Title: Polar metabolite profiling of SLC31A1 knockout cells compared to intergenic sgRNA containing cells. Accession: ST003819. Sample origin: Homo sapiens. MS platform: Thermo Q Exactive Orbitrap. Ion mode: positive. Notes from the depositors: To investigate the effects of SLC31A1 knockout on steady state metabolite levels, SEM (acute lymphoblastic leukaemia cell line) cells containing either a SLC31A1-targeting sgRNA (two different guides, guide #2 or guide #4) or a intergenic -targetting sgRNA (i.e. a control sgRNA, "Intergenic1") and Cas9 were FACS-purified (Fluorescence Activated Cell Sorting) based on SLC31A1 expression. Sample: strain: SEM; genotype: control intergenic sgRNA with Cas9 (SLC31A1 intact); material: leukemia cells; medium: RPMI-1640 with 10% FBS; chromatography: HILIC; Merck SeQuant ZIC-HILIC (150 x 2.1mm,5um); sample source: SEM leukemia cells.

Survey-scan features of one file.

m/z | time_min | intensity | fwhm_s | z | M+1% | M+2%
254.087 | 8.65 | 7.0e5 | 11 | - | - | -
151.039 | 8.65 | 6.9e5 | 11 | - | - | -
219.183 | 8.65 | 6.7e5 | 11 | - | - | -
363.120 | 8.65 | 6.3e5 | 9 | - | - | -
213.094 | 8.65 | 6.0e5 | 16 | - | - | -
403.084 | 8.65 | 5.7e5 | 15 | - | - | -
197.044 | 8.65 | 5.0e5 | 13 | - | - | -
236.113 | 8.65 | 4.9e5 | 17 | - | - | -
298.112 | 8.65 | 4.8e5 | 11 | - | - | -
205.118 | 8.65 | 4.5e5 | 14 | - | - | -
337.123 | 8.65 | 4.3e5 | 13 | - | - | -
313.175 | 8.65 | 3.8e5 | 14 | - | - | -
312.071 | 8.65 | 3.8e5 | 25 | - | - | -
442.059 | 8.65 | 3.6e5 | 5 | - | - | -
299.076 | 8.65 | 3.4e5 | 21 | - | - | -
342.102 | 8.65 | 3.2e5 | 15 | - | - | -
162.040 | 8.65 | 3.0e5 | 16 | - | - | -
713.065 | 8.67 | 2.1e6 | 8 | - | - | -
302.087 | 8.67 | 2.0e6 | 25 | - | - | -
260.076 | 8.67 | 2.0e6 | 56 | - | - | -
715.062 | 8.67 | 1.9e6 | 8 | - | - | -
185.045 | 8.67 | 1.8e6 | 10 | - | - | -
711.068 | 8.67 | 1.8e6 | 8 | - | - | -
157.049 | 8.67 | 1.3e6 | 9 | - | - | -
332.097 | 8.67 | 1.2e6 | 37 | - | - | -
139.039 | 8.67 | 1.1e6 | 10 | - | - | -
709.071 | 8.67 | 1.1e6 | 7 | - | - | -
338.050 | 8.67 | 1.1e6 | 7 | - | - | -
717.059 | 8.67 | 1.1e6 | 7 | - | - | -
446.053 | 8.67 | 1.0e6 | 8 | - | - | -
113.023 | 8.67 | 9.6e5 | 10 | - | - | -
444.056 | 8.67 | 9.5e5 | 7 | - | - | -
233.066 | 8.67 | 9.4e5 | 13 | - | - | -
499.056 | 8.67 | 9.1e5 | 7 | - | - | -
363.092 | 8.67 | 8.9e5 | 17 | - | - | -
192.050 | 8.67 | 8.8e5 | 18 | - | - | -
212.085 | 8.67 | 8.1e5 | 15 | - | - | -
333.129 | 8.67 | 7.1e5 | 37 | - | - | -
340.047 | 8.67 | 6.7e5 | 7 | - | - | -
205.082 | 8.67 | 6.4e5 | 11 | - | - | -
194.066 | 8.67 | 6.1e5 | 15 | - | - | -
296.076 | 8.67 | 6.0e5 | 28 | - | - | -
263.095 | 8.67 | 5.9e5 | 59 | - | - | -
227.066 | 8.67 | 5.4e5 | 30 | - | - | -
448.050 | 8.67 | 5.3e5 | 7 | - | - | -
172.024 | 8.67 | 5.0e5 | 16 | - | - | -
237.108 | 8.67 | 4.7e5 | 28 | - | - | -
111.044 | 8.67 | 4.3e5 | 8 | - | - | -
177.087 | 8.67 | 4.2e5 | 18 | - | - | -
719.056 | 8.67 | 4.2e5 | 6 | - | - | -
372.092 | 8.67 | 4.1e5 | 52 | - | - | -
433.095 | 8.67 | 4.0e5 | 9 | - | - | -
434.128 | 8.67 | 3.9e5 | 32 | - | - | -
275.076 | 8.67 | 3.6e5 | 17 | - | - | -
187.043 | 8.67 | 3.2e5 | 10 | - | - | -
373.074 | 8.67 | 3.1e5 | 15 | - | - | -
412.144 | 8.67 | 2.7e5 | 9 | - | - | -
265.103 | 8.69 | 2.2e6 | 13 | - | - | -
352.123 | 8.69 | 1.9e6 | 23 | - | - | -
285.108 | 8.69 | 1.9e6 | 17 | - | - | -
306.118 | 8.69 | 1.6e6 | 77 | - | - | -
324.092 | 8.69 | 1.5e6 | 15 | - | - | -
230.077 | 8.69 | 1.3e6 | 9 | - | - | -
167.034 | 8.69 | 1.2e6 | 10 | - | - | -
294.082 | 8.69 | 1.2e6 | 15 | - | - | -
276.071 | 8.69 | 9.8e5 | 15 | - | - | -
253.082 | 8.69 | 9.3e5 | 14 | - | - | -
336.128 | 8.69 | 7.6e5 | 22 | - | - | -
497.059 | 8.69 | 7.5e5 | 7 | - | - | -
501.053 | 8.69 | 7.5e5 | 7 | - | - | -
285.060 | 8.69 | 5.9e5 | 14 | - | - | -
398.129 | 8.69 | 5.4e5 | 20 | - | - | -
146.045 | 8.69 | 4.8e5 | 24 | - | - | -
273.060 | 8.69 | 4.7e5 | 13 | - | - | -
168.029 | 8.69 | 4.7e5 | 14 | - | - | -
228.196 | 8.69 | 4.6e5 | 30 | - | - | -
326.107 | 8.69 | 4.5e5 | 32 | - | - | -
234.061 | 8.69 | 4.5e5 | 7 | - | - | -
97.028 | 8.69 | 4.4e5 | 11 | - | - | -
345.092 | 8.69 | 4.4e5 | 8 | - | - | -
336.053 | 8.69 | 4.2e5 | 6 | - | - | -
424.144 | 8.69 | 3.7e5 | 65 | - | - | -
363.139 | 8.69 | 3.6e5 | 44 | - | - | -
263.076 | 8.69 | 3.5e5 | 7 | - | - | -
366.102 | 8.69 | 3.5e5 | 31 | - | - | -
347.108 | 8.69 | 3.4e5 | 20 | - | - | -
384.092 | 8.69 | 3.4e5 | 24 | - | - | -
168.069 | 8.69 | 2.9e5 | 20 | - | - | -
452.139 | 8.69 | 2.8e5 | 11 | - | - | -
287.087 | 8.70 | 2.0e6 | 13 | - | - | -
257.077 | 8.70 | 1.8e6 | 15 | - | - | -
218.066 | 8.70 | 1.8e6 | 14 | - | - | -
314.087 | 8.70 | 1.2e6 | 28 | - | - | -
380.118 | 8.70 | 1.0e6 | 25 | - | - | -
410.129 | 8.70 | 9.7e5 | 13 | - | - | -
159.040 | 8.70 | 9.7e5 | 8 | - | - | -
338.108 | 8.70 | 9.6e5 | 28 | - | - | -
288.070 | 8.70 | 8.7e5 | 18 | - | - | -
188.055 | 8.70 | 8.6e5 | 13 | - | - | -
396.113 | 8.70 | 6.1e5 | 16 | - | - | -
